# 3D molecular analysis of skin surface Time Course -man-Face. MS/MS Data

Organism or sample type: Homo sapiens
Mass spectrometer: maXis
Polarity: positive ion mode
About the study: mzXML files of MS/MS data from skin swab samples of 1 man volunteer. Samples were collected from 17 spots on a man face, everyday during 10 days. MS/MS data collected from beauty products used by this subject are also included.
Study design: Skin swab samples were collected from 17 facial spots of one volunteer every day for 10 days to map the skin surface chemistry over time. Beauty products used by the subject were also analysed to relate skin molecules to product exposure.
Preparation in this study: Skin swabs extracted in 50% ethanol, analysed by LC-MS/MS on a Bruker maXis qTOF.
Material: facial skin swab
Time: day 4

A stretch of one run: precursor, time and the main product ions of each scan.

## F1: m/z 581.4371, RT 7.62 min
125.0190 125
265.1671 125
278.9973 139
301.2733 114
304.2378 103
310.2802 108
313.2112 999
314.2082 250
325.2137 358
326.2144 155
331.2191 142
449.1902 130
487.8574 161
501.3843 114
513.3496 108
559.3368 142
559.6796 139
561.5081 133
564.5352 111
578.3900 114
579.3398 197
579.3956 178

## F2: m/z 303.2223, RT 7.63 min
102.0712 330
113.0978 364
114.0629 364
121.0956 169
142.9606 254
164.1486 398
199.7845 51
223.1053 288
232.8869 136
234.0547 246
239.2505 339
240.2181 296
259.1570 415
275.1707 271
301.1364 999
301.2149 373

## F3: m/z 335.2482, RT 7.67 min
121.1067 681
135.9269 999
139.0072 515
140.9782 545
165.0221 393
167.9704 454
232.9601 378
263.0327 484
277.1655 666
278.1505 681
291.1517 469
291.1789 500
292.1986 530
292.2375 696
293.2304 484
295.1558 454
298.2585 605
313.1304 515
319.0254 484
319.1996 393
333.1602 500
333.2365 439

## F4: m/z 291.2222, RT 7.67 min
85.0548 134
124.8478 64
169.0917 209
189.1527 238
208.1929 267
223.1234 232
251.1239 99
273.2598 221
289.1348 232
289.2124 221
291.2265 999

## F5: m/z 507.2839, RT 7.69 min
105.0665 175
123.1169 123
177.0166 155
220.0657 135
242.2028 139
251.2152 159
283.2589 119
295.8194 155
356.2447 119
372.3814 143
380.7314 199
427.3384 999
428.3404 155
446.4122 135
479.3098 135
488.8209 131
491.3809 151
492.3873 151
503.8521 243
504.3571 314
505.3096 227
505.3526 179

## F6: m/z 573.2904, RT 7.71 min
107.0055 582
167.8925 549
210.8629 483
251.2304 593
256.2745 516
276.1285 538
302.2200 494
312.2549 604
313.2110 812
314.2239 966
325.2185 494
343.2170 461
352.6540 637
454.9799 680
485.6608 615
521.6795 659
550.0535 472
550.3616 615
554.4744 999
559.7114 505
571.3532 494
571.4261 560

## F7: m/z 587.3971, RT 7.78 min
216.1125 573
217.1583 524
259.9140 573
261.1026 623
263.9372 704
289.1548 573
313.2007 524
321.2261 589
327.7440 770
347.2378 541
427.3602 524
472.1429 573
512.3719 999
525.7302 557
529.3095 655
562.0226 623
584.3125 573
584.4022 966
584.8197 688
584.8737 753
585.5602 541
585.8720 721

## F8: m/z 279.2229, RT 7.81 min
108.8791 215
140.9024 272
143.1057 264
168.0036 50
175.1175 380
220.1333 239
222.1756 330
223.1706 223
247.2402 256
256.2653 281
259.2466 339
260.1286 248
260.2570 413
265.2447 264
277.1774 999
277.2578 355

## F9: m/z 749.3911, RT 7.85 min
221.1802 181
281.1123 260
321.1581 195
344.0627 218
353.6534 237
365.1386 200
376.2473 195
542.4096 195
591.4394 214
629.4593 999
630.4674 595
716.0892 195
720.4633 204
736.4928 177
745.5221 195
746.5060 218
746.5900 191
746.7897 232
747.1151 358
747.4979 274
747.5074 209
747.7705 209

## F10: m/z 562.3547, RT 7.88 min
103.9619 278
145.1055 378
210.1210 357
237.1247 371
255.2276 342
287.1980 321
332.9888 314
389.3461 285
392.4193 450
496.2674 285
496.3531 307
511.8305 321
529.3603 300
541.9804 335
551.3646 392
558.6812 407
559.1404 321
559.3602 464
559.4107 999
559.8062 342
560.3975 613
560.4281 849

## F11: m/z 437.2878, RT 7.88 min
162.8227 132
177.9921 32
239.1487 105
286.0388 57
300.1582 100
301.2174 159
305.7355 40
323.2620 110
324.2647 92
325.2138 105
328.2299 80
353.8439 82
354.2971 62
379.3844 102
389.2675 132
400.2806 70
421.3284 72
431.3639 90
432.0504 65
434.9221 125
435.7401 30
437.2943 999

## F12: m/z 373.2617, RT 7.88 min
207.1398 533
245.2195 800
263.1322 999
270.9705 800
283.2953 999
311.1991 378
319.2077 777
331.1282 977
333.2540 644
334.1920 688
371.1566 622
371.2234 777

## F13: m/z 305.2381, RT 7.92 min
135.0487 999
177.1223 780
179.1785 902
201.1258 512
261.2631 975
263.1904 390
271.2393 609

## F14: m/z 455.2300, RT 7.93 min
142.9320 420
197.1292 341
229.1960 386
238.9704 284
255.2214 511
284.1369 318
318.2930 363
340.1859 375
345.1931 431
345.2300 182
347.1965 363
353.3913 261
354.2598 204
371.9586 250
372.1583 409
375.2941 159
380.3116 307
413.2461 477
437.3664 284
452.7885 659
453.1824 318
453.3254 999

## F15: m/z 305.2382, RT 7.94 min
176.1575 803
189.9422 178
220.0308 481
233.1034 89
244.1588 89
263.1263 999
271.2436 571
278.1344 481
285.2361 571
303.1711 856

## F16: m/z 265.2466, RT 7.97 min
97.1043 170
98.9627 175
111.1025 209
135.1255 97
166.8607 213
191.0245 141
207.1427 87
235.1010 223
247.2408 199
248.1338 184
248.2384 184
259.1194 150
263.1277 999

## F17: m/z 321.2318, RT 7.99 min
97.1045 634
99.0836 935
135.1141 714
137.0947 587
139.1142 761
143.1159 983
153.1186 587
177.1549 587
199.1473 682
203.2464 666
223.2163 650
223.2401 634
247.2445 666
256.8467 825
257.7151 745
258.9980 856
265.2615 999
278.2111 682
283.2624 634
310.6883 761
319.1579 602
319.2184 587

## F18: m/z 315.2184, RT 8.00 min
95.0851 493
109.0978 556
111.1173 607
127.0640 721
165.9469 645
213.0752 607
234.2872 417
243.2238 468
271.2555 556
272.2666 999
299.2535 417
311.2569 556
313.1771 518
313.2225 443
313.3074 607

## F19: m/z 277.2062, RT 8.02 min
107.0699 808
244.2895 999
274.2710 404
275.1263 977
275.1510 765
275.2542 786

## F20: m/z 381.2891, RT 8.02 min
215.7621 402
217.0324 353
237.2238 441
263.8667 108
285.8651 323
286.9429 274
302.9972 49
307.2596 245
313.2156 333
315.2251 999
316.2379 313
345.3219 333
363.3165 323
363.3506 323
379.2077 392
379.2989 597

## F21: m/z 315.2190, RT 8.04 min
75.8806 75
86.9521 224
109.1015 477
120.8374 75
149.0642 596
187.0452 582
235.2377 567
252.2193 686
254.2400 507
271.2590 537
272.1581 298
272.2684 999
273.2756 492
276.0894 567
279.1536 641
310.2487 149
313.1953 671
313.2392 447

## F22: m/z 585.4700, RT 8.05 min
109.0620 233
309.2644 193
315.2267 999
316.2297 416
327.2179 193
328.2231 203
447.9061 198
451.2017 467
463.5027 218
521.3443 183
523.5006 183
550.4811 375
567.4787 172
569.4831 350
581.8592 223
582.3486 710
582.8642 264
582.8824 243
583.3993 198
583.4449 203
583.5398 644
583.9222 233

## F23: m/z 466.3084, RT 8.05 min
98.9762 736
123.0418 701
184.9578 561
258.2096 736
263.1195 455
328.2339 666
336.1637 543
352.2363 473
353.2360 613
354.2488 701
371.2414 999
385.2963 508
395.2913 596
399.2942 543
414.0559 631
416.8185 754
451.3415 508
461.2095 438
463.1900 701
463.9914 999
464.3963 543

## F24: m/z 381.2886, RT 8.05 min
147.9485 319
153.1771 396
197.1182 422
241.0827 388
267.1316 293
315.2248 870
315.6674 172
357.1617 190
364.3290 276
379.2026 215
379.3189 103
381.2938 999

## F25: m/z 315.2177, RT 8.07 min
84.9941 103
105.0281 276
239.2382 999
250.8366 258
271.2624 896
272.2654 741
295.2999 586
313.2814 310

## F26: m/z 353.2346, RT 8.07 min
97.1040 593
105.0669 521
153.1598 391
163.1455 261
193.1949 492
274.3047 72
292.9608 492
304.9984 449
313.2833 999
314.2862 666
315.2236 651
331.2970 420
334.2905 463
335.2957 463
335.3248 825
350.2629 478
351.1388 434
351.2158 565
351.2843 969

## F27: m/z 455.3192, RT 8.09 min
109.1058 523
153.1871 460
155.1072 476
169.1953 508
185.1422 698
185.8904 460
203.1835 619
231.1895 380
261.1156 682
311.2175 349
315.1447 476
339.2328 412
357.3428 729
372.2435 555
375.3582 793
429.2965 396
445.3199 444
452.3490 491
453.3122 999
453.3374 476
453.5096 491
453.7979 619

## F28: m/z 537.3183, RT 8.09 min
163.0238 833
189.1254 978
263.1231 728
285.2759 728
307.1718 250
311.2973 728
381.7304 791
407.2484 791
463.2763 500
469.3061 707
493.3466 645
493.6694 541
495.3468 791
522.2861 250
534.3864 999
534.4508 728
535.2747 645
535.3499 854
535.3990 604

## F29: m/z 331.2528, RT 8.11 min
173.1322 999
235.1675 959
237.9225 120
247.2304 699
253.2349 719
275.2731 939
295.2786 779
316.3892 500
328.1437 320

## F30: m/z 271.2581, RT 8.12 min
106.8760 543
117.0906 999
133.0945 417
135.0580 456
139.1080 388
149.1323 271
153.1253 213
158.9578 330
163.1506 368
165.1652 349
171.8487 359
209.1875 184
230.8503 611
244.2980 436
251.2345 320
253.2508 78
254.2526 301
261.2471 359

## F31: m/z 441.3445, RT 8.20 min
121.0716 745
206.1016 914
273.2198 626
275.6927 864
299.0218 559
305.8160 626
313.0808 711
315.1338 610
316.7399 813
347.7533 864
358.7433 999
363.9644 660
375.2944 610
384.6638 610
388.0046 779
395.2835 559
399.2465 610
423.3127 762
436.0939 576
439.3210 678
439.3753 847
439.5088 711

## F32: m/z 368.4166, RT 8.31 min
139.0069 666
226.1867 888
229.1839 573
244.2076 610
252.8769 518
256.8901 481
258.0399 685
269.8774 999
299.1816 648
301.1971 315
318.3888 444
333.7847 481
345.1671 573
349.3433 962
366.1339 721
366.2534 610
366.2877 481

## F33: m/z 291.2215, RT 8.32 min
140.0062 379
158.9654 263
226.9569 389
289.1242 442
289.2934 305
291.2237 999

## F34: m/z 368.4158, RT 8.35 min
120.0817 678
141.1627 716
159.1112 848
175.1575 170
176.9268 848
181.1612 810
253.2132 377
265.3005 415
283.2894 471
304.2834 565
314.3150 999
323.1305 471
327.2292 905
365.4131 358

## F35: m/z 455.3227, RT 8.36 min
226.9542 559
231.2047 728
296.7755 85
336.8470 85
341.2484 711
361.0811 626
385.0977 644
385.2383 491
408.7842 610
411.4202 237
413.2834 847
421.0518 881
424.4196 999
430.8940 626
452.8106 576
453.3148 423
453.3656 373

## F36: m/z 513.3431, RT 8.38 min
92.8621 118
186.1207 163
203.1462 131
226.9536 176
261.1859 131
263.0839 124
263.1388 124
284.2477 118
297.2194 408
297.9457 144
311.2419 176
312.3661 147
339.2293 140
378.3386 144
397.2596 264
448.3609 134
449.2464 121
455.3034 134
466.7992 147
495.4573 124
511.2681 144
513.3480 999

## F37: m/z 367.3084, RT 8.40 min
116.1018 344
135.1133 458
229.1868 281
240.1686 239
264.8104 218
278.3026 218
279.1831 406
287.2350 364
287.2721 416
287.9708 333
301.1417 416
307.1570 458
313.2923 281
329.2304 333
360.3807 114
364.9594 291
365.1430 999
365.2256 250
365.3010 416
365.3473 135

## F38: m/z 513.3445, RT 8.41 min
147.0878 336
214.1183 327
217.1198 327
266.2699 277
267.2614 285
269.8969 487
284.2609 294
297.2158 932
298.2337 462
311.2342 327
312.2287 353
339.2356 302
354.2558 294
362.9432 327
418.3309 277
444.8941 311
454.5050 269
455.2903 428
494.4512 621
495.4562 613
496.4624 479
511.2982 999

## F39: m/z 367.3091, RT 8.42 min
85.8698 689
136.9730 473
146.9191 513
183.8362 554
226.1391 608
227.2029 513
275.2501 432
305.1342 365
316.8427 351
322.9067 122
323.3018 351
323.8747 203
324.9537 149
329.2469 999
340.1899 689
347.1820 445
351.3218 378
365.1463 445

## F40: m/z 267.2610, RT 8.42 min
109.1015 490
123.1183 999
170.9628 47
181.1074 217
197.1909 669
211.8762 405
226.0553 189
252.8741 320
254.8624 339
259.9267 179
265.1419 377
265.1769 386
265.7185 254

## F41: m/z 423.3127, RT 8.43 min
128.9325 571
167.8155 591
194.2339 122
216.9266 734
265.1575 734
271.1937 917
330.1407 999
341.2002 530
359.1921 815
379.8541 693
381.1819 856
384.2150 652
385.2105 693
418.7184 367
420.2226 489
421.1779 367
421.3057 734
421.7213 978

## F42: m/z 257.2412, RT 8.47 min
78.9142 99
101.0664 141
117.0886 70
131.1091 97
136.8288 117
144.1246 92
173.1534 101
177.1678 75
195.1756 77
199.1721 110
208.8368 75
212.9410 130
221.1657 88
229.0730 95
229.1423 75
229.2157 999
229.9112 95
230.2227 253
231.2228 136
247.2185 253
248.2254 178
255.0630 84

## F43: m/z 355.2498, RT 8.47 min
108.1102 611
113.0810 774
134.0793 632
140.9476 285
225.8133 999
247.9173 754
255.2347 693
256.2628 693
275.2703 795
289.9238 550
294.2574 530
309.2798 897
313.2906 571
315.2791 448
330.2930 591
331.2921 571
338.3244 836
353.2274 428
353.2746 571
353.3584 999

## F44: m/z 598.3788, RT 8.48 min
199.1019 599
242.9874 944
296.2752 636
319.1572 454
324.3481 581
355.2653 890
362.9291 527
368.3829 726
430.2827 509
449.3191 690
504.3174 745
554.3584 581
560.4625 636
562.3677 672
578.3526 745
578.5010 672
584.6351 563
588.3948 763
595.3771 781
595.9115 999
596.3781 654
596.4202 490

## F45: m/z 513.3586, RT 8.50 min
215.1576 284
226.9578 328
242.9293 229
243.1805 328
257.2511 453
265.1845 224
272.7079 224
273.1682 207
299.1917 262
301.2159 295
321.1987 207
330.2321 251
369.2477 279
369.2745 224
395.2891 224
427.3000 213
429.2877 246
430.2791 284
510.3450 999
510.8498 229
511.4064 240
511.5316 246

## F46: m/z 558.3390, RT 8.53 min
276.1396 214
354.8755 163
355.2693 163
356.2604 184
447.2903 154
449.3574 167
488.8746 171
491.2315 167
517.4763 159
519.3388 184
521.3319 184
524.3560 999
524.8617 549
525.3638 424
526.3747 206
537.6863 244
541.5515 193
554.8734 364
555.3688 232
555.8618 189
556.4023 176
556.8171 154

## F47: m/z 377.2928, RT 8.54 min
89.8903 626
138.1658 358
158.9602 611
185.1608 477
262.9064 239
297.2448 835
306.8887 507
307.1468 358
307.8588 447
323.1978 537
335.2628 552
340.3071 686
367.2675 477
375.2479 552
375.2926 999

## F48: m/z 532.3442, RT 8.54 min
226.9455 999
237.1861 480
268.9627 557
275.1937 749
336.7769 692
336.9303 672
388.0161 461
423.2550 615
463.3440 423
465.3597 307
465.8837 442
481.2504 442
488.0550 672
501.4732 288
521.3531 999
529.3301 884
529.4095 519
529.4462 596
529.8951 865
530.3304 653
530.3854 884

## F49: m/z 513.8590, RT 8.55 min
123.0461 113
214.1563 227
226.9507 111
233.1725 95
244.9174 88
268.0137 124
297.2156 113
430.9137 100
446.3319 106
447.1059 121
449.1325 90
449.3530 108
471.8569 111
503.1817 95
510.3461 422
510.5573 98
510.8462 999
511.3442 453
511.4100 111
511.8561 461
512.0244 152
512.3315 113

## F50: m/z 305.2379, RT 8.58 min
151.0490 999
241.0428 687
287.2761 583
303.1732 853

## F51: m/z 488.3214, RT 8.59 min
172.1178 682
216.9179 450
225.9746 416
233.0999 599
320.8659 999
351.7026 582
379.2456 666
430.9185 649
452.0271 450
453.3695 616
466.1658 83
486.3380 549

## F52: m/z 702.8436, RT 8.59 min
158.9649 769
226.9484 446
324.2941 295
327.6900 367
361.3314 417
362.3339 273
362.9177 388
363.3422 302
378.2037 288
378.3043 338
430.9180 999
435.1679 331
454.5314 273
498.9085 589
566.8994 309
629.4325 288
634.8693 374
645.4925 338
654.0462 338
671.3948 331
678.7587 273
700.4484 273

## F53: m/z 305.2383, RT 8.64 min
112.0016 161
132.8807 32
187.8758 258
235.1272 193
288.9440 180
289.1775 187
303.1513 290
305.2418 999

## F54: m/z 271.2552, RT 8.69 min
87.9310 153
117.0941 263
131.0996 205
202.0157 158
205.1794 153
243.2321 999
244.2293 291
244.2542 158
259.1375 129
261.2336 229
261.2629 153

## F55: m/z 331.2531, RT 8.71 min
202.8678 215
249.1838 202
261.1113 177
263.1317 139
274.8696 177
293.2429 181
329.2542 156
331.2575 999

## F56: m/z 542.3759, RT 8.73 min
74.8999 261
173.1532 286
185.1311 299
200.9566 255
203.1606 299
214.1550 999
215.1552 286
231.1948 337
233.1796 280
243.1785 623
252.8772 293
272.1966 560
275.1312 299
311.2031 286
347.2673 503
372.2316 255
387.2764 267
427.3200 305
475.3614 248
518.5992 280
528.5128 261
540.8280 261

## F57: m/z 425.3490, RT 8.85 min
94.9626 276
95.0868 603
99.9032 792
203.1890 758
218.0950 724
228.0408 517
239.9532 999
302.8267 706
302.8787 568
303.0554 500
308.6874 637
343.7787 276
353.6874 930
356.9514 775
358.1745 482
360.3089 413
365.4128 482
420.8881 327
423.3211 500

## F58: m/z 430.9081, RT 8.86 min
139.0705 81
158.9623 206
158.9881 41
172.1255 58
197.1323 65
203.1493 80
211.1440 56
226.9506 999
227.9566 59
294.9339 62
362.7051 51
362.9270 53
364.9221 58
383.3736 53
392.3609 51
411.3593 42
428.4389 58
429.3705 305

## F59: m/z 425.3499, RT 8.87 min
91.0851 638
144.1053 978
151.1125 893
214.2585 638
218.9246 957
265.0052 765
265.2418 595
278.3429 128
290.9037 765
304.6685 680
309.8914 723
329.9925 723
343.6531 957
359.2865 765
363.8924 808
385.1832 595
409.1500 702
409.3835 446
420.9288 361
423.3292 999
423.3578 489

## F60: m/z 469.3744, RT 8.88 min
200.9482 523
228.9462 476
271.3249 476
294.8138 393
323.3627 238
328.3711 131
349.2098 226
360.1471 226
360.3738 535
360.8916 393
399.1830 452
401.2853 369
466.3758 619
466.9373 178
467.2943 999
467.3803 488
467.7849 131

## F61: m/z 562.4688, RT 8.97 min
117.0907 316
158.9604 293
226.9582 528
247.1780 316
276.3045 218
283.2422 224
294.9418 299
301.1561 218
309.8669 224
349.3029 212
362.9249 356
389.1897 276
427.2614 207
430.9190 333
473.5537 224
493.2519 362
494.2662 258
559.4602 241
559.5341 299
560.4006 356
560.4478 218
560.4976 999

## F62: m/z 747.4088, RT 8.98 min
173.1532 916
175.2074 633
254.1544 733
301.7125 866
305.1482 650
311.2945 666
346.8558 650
472.9059 650
474.9798 683
539.4174 766
553.8660 833
582.3983 700
627.5150 833
721.4042 916
725.1725 849
730.4238 666
743.2388 966
743.6729 700
744.4630 733
744.5007 749
745.1880 783
745.5278 999

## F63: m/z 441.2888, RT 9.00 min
126.1049 434
162.9064 333
212.2409 101
215.2614 248
238.9024 302
255.2052 387
308.1972 256
315.2992 248
372.1962 54
413.7150 325
426.3886 178
432.0708 263
438.5040 774
439.1408 287
439.2707 263
439.5010 488
439.5187 263
439.5301 488
441.2943 999
